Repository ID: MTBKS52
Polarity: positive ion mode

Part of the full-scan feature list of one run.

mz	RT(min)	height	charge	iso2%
112.969	0.72	1.0e2	-	-
214.917	0.72	9.5e1	-	-
270.946	0.72	6.0e1	-	-
255.942	0.73	9.4e1	-	-
244.871	0.73	5.9e1	-	-
510.785	0.77	2.3e2	-	-
426.824	0.77	1.6e2	-	-
678.711	0.77	1.4e2	-	-
780.642	0.77	1.2e2	-	-
846.630	0.77	1.1e2	-	-
594.749	0.77	1.1e2	-	-
932.592	0.77	8.8e1	-	-
526.758	0.78	5.8e2	1	51
274.875	0.78	5.8e2	-	-
694.684	0.78	1.9e2	-	-
862.606	0.78	1.5e2	-	-
276.874	0.78	1.5e2	-	-
1016.551	0.78	9.0e1	-	-
512.785	0.78	7.8e1	-	-
376.809	0.78	7.6e1	-	-
680.707	0.78	6.9e1	-	-
1031.532	0.78	5.8e1	-	-
442.797	0.79	4.2e2	-	-
190.913	0.79	2.3e2	-	-
444.794	0.79	2.0e2	-	-
700.641	0.79	1.8e2	-	-
358.835	0.79	1.6e2	-	-
778.643	0.79	1.6e2	-	-
784.602	0.79	1.5e2	-	-
294.847	0.79	1.5e2	-	-
710.655	0.79	1.4e2	-	-
868.560	0.79	1.3e2	-	-
718.614	0.79	1.3e2	-	-
628.693	0.79	1.0e2	-	-
1204.417	0.79	9.5e1	-	-
852.591	0.79	9.1e1	-	-
936.560	0.79	8.6e1	-	-
1106.490	0.79	8.0e1	-	-
1198.444	0.79	7.9e1	1	-
950.550	0.79	7.6e1	-	-
1118.484	0.79	7.4e1	-	-
1190.442	0.79	7.1e1	-	-
600.702	0.79	6.7e1	-	-
1274.406	0.79	6.2e1	-	-
1117.476	0.79	5.6e1	-	-
290.846	0.79	3.2e3	-	-
206.882	0.79	1.9e3	-	-
292.847	0.79	1.2e3	-	-
122.923	0.79	1.1e3	-	-
542.731	0.79	1.0e3	1	55
458.770	0.79	9.0e2	-	-
208.886	0.79	5.9e2	-	-
460.769	0.79	4.0e2	-	-
124.924	0.79	2.3e2	-	-
374.812	0.79	2.2e2	-	-
291.853	0.79	1.9e2	-	-
948.564	0.79	1.4e2	-	-
864.605	0.79	1.1e2	-	-
696.685	0.79	1.1e2	-	-
462.770	0.79	1.0e2	-	-
880.576	0.79	9.3e1	-	-
214.847	0.79	8.5e1	-	-
1110.471	0.79	6.3e1	-	-
1108.472	0.79	6.1e1	-	-
1356.362	0.79	5.9e1	-	-
212.848	0.81	3.6e2	-	-
185.034	0.82	5.2e2	-	-
222.030	0.82	2.8e2	-	-
105.111	0.82	1.2e2	-	-
133.060	0.83	6.6e1	-	-
147.077	0.84	2.6e2	-	-
184.074	0.84	2.1e2	-	-
258.112	0.85	1.5e2	-	-
149.066	0.85	5.4e1	-	-
148.058	0.85	5.6e2	-	-
130.048	0.85	4.1e2	1	-
102.055	0.85	1.3e2	-	-
104.071	0.85	1.3e2	-	-
298.996	0.85	5.3e1	-	-
177.064	0.86	7.8e1	-	-
215.020	0.87	1.6e2	-	-
219.028	0.87	1.3e2	-	-
203.055	0.88	7.2e1	-	-
455.117	0.90	4.7e2	1	-
138.054	0.90	3.6e2	-	-
293.063	0.91	6.3e2	1	-
263.017	0.92	4.4e2	1	11
116.069	0.92	3.5e2	-	-
247.044	0.92	1.2e2	-	-
543.133	0.94	7.8e2	1	-
365.105	0.94	7.1e2	1	-
335.065	0.94	4.6e2	-	-
723.200	0.94	3.8e2	-	-
490.181	0.94	2.3e2	-	-
707.217	0.94	1.5e2	-	-
685.239	0.94	1.2e2	-	-
541.139	0.94	1.1e2	-	-
476.165	0.94	1.0e2	-	-
1066.321	0.94	7.7e1	-	-
783.212	0.94	7.0e1	-	-
